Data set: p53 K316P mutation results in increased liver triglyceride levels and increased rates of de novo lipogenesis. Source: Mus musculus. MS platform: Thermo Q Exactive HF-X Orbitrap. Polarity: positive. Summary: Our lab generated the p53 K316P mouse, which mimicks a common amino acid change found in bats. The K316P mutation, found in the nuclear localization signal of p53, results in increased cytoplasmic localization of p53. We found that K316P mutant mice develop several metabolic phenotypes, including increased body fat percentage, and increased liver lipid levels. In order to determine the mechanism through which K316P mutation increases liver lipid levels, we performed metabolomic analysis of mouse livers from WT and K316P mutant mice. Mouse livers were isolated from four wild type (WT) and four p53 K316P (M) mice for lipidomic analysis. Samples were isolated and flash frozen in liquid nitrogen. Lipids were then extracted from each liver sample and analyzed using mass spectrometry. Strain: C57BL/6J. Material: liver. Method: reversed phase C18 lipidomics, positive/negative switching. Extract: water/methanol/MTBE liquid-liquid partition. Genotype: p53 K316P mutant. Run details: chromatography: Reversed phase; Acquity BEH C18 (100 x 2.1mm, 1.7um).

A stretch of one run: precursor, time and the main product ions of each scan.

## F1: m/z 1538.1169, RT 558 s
125.000:4
184.074:100
756.555:4
782.570:3

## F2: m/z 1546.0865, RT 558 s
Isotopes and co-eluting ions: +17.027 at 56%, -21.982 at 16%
125.000:5
184.073:100
782.569:7

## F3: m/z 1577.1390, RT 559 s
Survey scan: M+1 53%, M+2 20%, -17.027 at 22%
125.000:4
184.073:100
185.077:6
794.570:2

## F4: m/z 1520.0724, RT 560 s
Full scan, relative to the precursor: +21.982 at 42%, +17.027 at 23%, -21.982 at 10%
125.000:4
184.074:100
756.553:2
782.588:4

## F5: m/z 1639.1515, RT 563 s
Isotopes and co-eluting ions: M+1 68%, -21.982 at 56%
125.000:5
184.073:100
185.077:5
807.574:2
833.586:2

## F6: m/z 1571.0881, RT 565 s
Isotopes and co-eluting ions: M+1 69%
125.000:5
184.073:100
185.077:6
806.569:4
807.573:3

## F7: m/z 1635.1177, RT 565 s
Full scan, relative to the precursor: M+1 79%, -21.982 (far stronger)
146.982:39
184.074:8
198.089:7
441.238:2
513.238:4
623.504:11
624.507:6
645.485:100
646.489:64
769.478:56
770.481:38
828.552:38
829.554:30

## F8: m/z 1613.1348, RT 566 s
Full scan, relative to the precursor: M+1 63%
125.000:5
184.073:100
185.077:6
806.568:4
807.573:4

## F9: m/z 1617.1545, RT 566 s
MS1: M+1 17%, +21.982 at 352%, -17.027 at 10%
125.000:6
184.073:100
185.077:18
186.078:9
808.578:2
809.583:2

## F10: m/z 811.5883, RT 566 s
60.081:4
60.985:2
86.097:12
87.100:4
125.000:5
184.073:100
185.077:41
186.078:33
187.081:8
188.083:2

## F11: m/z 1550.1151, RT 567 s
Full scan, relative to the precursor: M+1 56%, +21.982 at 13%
125.000:4
184.073:100
744.556:4
806.571:4

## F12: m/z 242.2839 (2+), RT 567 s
142.159:2
184.206:1
186.221:2
242.284:100

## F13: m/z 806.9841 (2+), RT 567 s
125.000:5
184.073:100

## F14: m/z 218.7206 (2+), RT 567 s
51.151:67
54.887:86
60.639:100
209.756:67

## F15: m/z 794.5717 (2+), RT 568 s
86.097:8
125.000:3
184.073:100

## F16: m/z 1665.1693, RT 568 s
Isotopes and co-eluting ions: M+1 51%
125.000:5
184.073:100
185.077:5
832.587:4
833.589:3

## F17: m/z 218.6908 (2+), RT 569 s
50.880:54
54.783:58
56.392:50
60.988:70
60.991:100
67.514:52
67.679:54
68.131:63
74.920:55
80.244:55
80.257:68
173.255:61

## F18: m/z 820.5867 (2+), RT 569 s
60.081:3
86.097:11
125.000:4
139.015:2
184.073:100
198.089:24

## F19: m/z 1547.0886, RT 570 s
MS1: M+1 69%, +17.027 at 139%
125.000:5
184.073:100
185.077:6
806.567:4
807.574:3

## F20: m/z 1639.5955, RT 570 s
125.000:5
184.073:100
185.077:7

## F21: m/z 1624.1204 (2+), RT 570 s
478.329:54
479.333:12
550.329:100
551.333:30
623.503:12
645.485:15
646.488:7
769.474:15
770.476:7
806.569:9
820.586:10
828.545:24
829.547:14
1084.777:6
1085.782:7
1092.720:16
1093.216:10
1220.352:14
1220.832:50
1221.335:39
1221.822:13
1624.109:72

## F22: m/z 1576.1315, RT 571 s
125.000:4
184.073:100
770.569:3
806.569:3

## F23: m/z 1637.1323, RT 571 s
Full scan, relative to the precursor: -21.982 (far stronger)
125.000:9
146.982:7
163.015:5
184.073:100
198.089:33
478.329:26
479.332:5
504.344:9
550.329:61
551.333:16
623.504:5
645.486:9
646.489:12
647.492:8
769.474:6
770.481:7
771.484:5
828.543:9
829.548:8
1233.851:6
1234.347:5
1637.115:5

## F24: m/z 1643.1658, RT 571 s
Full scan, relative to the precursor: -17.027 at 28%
125.000:6
184.073:100
185.077:22
186.078:11
198.089:2

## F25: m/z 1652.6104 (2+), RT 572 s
383.167:8
478.329:40
479.331:8
504.345:14
550.330:100
551.333:26
623.504:13
645.486:10
728.243:7
806.569:6
820.585:10
846.531:7
860.490:11
938.071:6
1236.312:21
1236.812:23
1237.304:8
1248.846:8
1249.316:63
1249.819:72
1250.322:24
1652.598:73

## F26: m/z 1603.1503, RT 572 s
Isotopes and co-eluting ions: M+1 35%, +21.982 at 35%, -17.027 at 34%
125.000:5
184.073:100
185.077:6
833.590:2

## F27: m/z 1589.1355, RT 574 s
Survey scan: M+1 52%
125.000:4
184.073:100
185.077:5

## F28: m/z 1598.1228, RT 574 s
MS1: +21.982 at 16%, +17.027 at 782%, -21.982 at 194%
125.000:5
184.073:100
806.571:5

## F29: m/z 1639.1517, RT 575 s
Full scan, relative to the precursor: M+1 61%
125.000:5
184.073:100
185.077:5

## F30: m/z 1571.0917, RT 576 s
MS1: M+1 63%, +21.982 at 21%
125.000:5
184.074:100
185.077:6
806.567:3
807.573:4

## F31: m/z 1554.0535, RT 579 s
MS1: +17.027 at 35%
107.086:3
109.102:5
117.070:5
119.086:5
121.101:4
123.117:3
129.070:4
131.086:6
133.101:4
135.117:3
143.085:2
145.101:3
184.073:13
265.253:2
313.275:3
339.288:3
354.279:3
385.272:3
623.504:91
649.519:100

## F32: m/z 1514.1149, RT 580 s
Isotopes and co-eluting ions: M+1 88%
125.000:3
184.073:100
732.554:4
782.569:4

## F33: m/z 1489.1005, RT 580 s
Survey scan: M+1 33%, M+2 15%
125.000:4
184.073:100
185.077:6
706.539:2
782.568:2
783.569:2

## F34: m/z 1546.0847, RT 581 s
125.000:5
184.073:100
782.570:6

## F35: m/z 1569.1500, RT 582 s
125.000:5
184.073:100
185.077:25
186.078:16
187.081:2
621.486:3
622.489:3
784.575:3
785.578:3

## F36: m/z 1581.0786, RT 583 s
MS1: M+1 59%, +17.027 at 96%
109.102:5
117.070:4
119.086:5
121.101:6
131.086:6
133.101:3
135.117:5
145.101:3
184.073:15
265.253:4
339.288:6
354.279:3
385.273:2
649.519:100
650.522:79

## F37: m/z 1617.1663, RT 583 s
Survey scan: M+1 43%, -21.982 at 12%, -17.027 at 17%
125.000:5
184.073:100
185.077:6
808.585:4
809.590:3

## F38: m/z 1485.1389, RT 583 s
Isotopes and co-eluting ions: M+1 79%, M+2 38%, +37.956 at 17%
125.000:4
184.073:100
782.570:4

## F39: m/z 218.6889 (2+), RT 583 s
59.149:52
60.640:100
63.684:69
66.158:58
105.203:55
105.211:61
121.860:56
122.435:71
122.447:58
135.115:59
227.473:58
237.209:55

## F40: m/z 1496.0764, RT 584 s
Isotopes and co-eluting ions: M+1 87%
125.000:4
184.073:100
732.554:7

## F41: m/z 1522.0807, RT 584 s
125.000:4
184.073:100
185.076:2
732.551:2
758.566:2

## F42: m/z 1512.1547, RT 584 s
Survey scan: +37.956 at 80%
125.000:4
184.073:100
185.077:6

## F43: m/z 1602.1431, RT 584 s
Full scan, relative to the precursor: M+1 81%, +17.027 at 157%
125.000:5
184.073:100
782.568:3
820.588:4

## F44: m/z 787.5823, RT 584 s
60.081:4
60.986:3
86.097:11
87.100:7
120.966:10
125.000:6
127.004:2
164.008:9
184.073:100
185.077:50
186.078:61
187.081:18
188.083:5
624.506:3
646.487:17
744.456:2

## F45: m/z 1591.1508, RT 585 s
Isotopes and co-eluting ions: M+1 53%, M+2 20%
125.000:5
184.073:100
185.077:5
782.569:2
808.584:2

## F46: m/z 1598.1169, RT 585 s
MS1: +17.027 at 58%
125.000:5
184.073:100
808.585:6

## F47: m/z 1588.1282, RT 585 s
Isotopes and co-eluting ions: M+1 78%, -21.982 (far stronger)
125.000:4
184.073:100
622.488:2
782.571:3
806.567:5

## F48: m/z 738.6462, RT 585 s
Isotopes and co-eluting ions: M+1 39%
86.097:7
125.000:3
184.073:100

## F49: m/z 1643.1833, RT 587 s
125.000:5
184.073:100
185.077:7

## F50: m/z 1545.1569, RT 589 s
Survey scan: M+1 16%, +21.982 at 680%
125.000:5
184.074:100
185.077:16
186.078:6
759.574:2

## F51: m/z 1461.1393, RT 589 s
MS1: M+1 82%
125.000:4
184.074:100
758.572:4

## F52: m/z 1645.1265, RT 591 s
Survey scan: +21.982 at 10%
125.000:5
184.073:100
758.569:6

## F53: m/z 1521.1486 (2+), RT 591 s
125.000:5
184.073:100
185.077:26
186.078:17
187.081:2
760.576:3
761.576:3

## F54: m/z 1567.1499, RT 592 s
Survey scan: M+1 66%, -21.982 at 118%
125.000:4
184.073:100
185.077:6

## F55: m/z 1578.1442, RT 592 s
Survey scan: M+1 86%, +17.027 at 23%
125.000:4
184.073:100
758.570:4
820.583:4

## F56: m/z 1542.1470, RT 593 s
125.000:4
184.073:100
758.569:4
784.585:4

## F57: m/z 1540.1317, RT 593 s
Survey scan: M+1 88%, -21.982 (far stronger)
125.000:4
184.073:100
758.568:4
782.568:4

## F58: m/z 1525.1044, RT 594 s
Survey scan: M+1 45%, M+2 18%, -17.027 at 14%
125.000:4
184.073:100
185.077:6
758.572:3
759.571:3

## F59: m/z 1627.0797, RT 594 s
119.086:5
133.101:4
203.180:5
239.237:3
269.226:2
313.274:43
330.279:4
367.285:2
599.503:100

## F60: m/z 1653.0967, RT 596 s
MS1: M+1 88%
117.070:2
119.086:4
121.101:4
131.086:3
133.101:3
135.117:3
203.179:5
265.253:4
269.227:2
330.280:3
339.289:34
625.519:100

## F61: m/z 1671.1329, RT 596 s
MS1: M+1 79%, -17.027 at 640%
125.000:5
184.073:100
784.590:5

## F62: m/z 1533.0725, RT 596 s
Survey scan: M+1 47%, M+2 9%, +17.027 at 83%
107.086:4
109.102:5
117.070:3
119.086:7
121.101:7
131.085:3
133.101:5
135.117:5
147.117:2
149.132:2
184.073:7
203.180:7
265.253:4
269.227:3
330.279:3
339.289:47
340.293:14
393.301:3
625.519:100
626.523:81
651.536:4
652.536:3

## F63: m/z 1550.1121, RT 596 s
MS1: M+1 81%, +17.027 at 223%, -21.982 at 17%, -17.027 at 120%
125.000:4
184.073:100
784.585:5
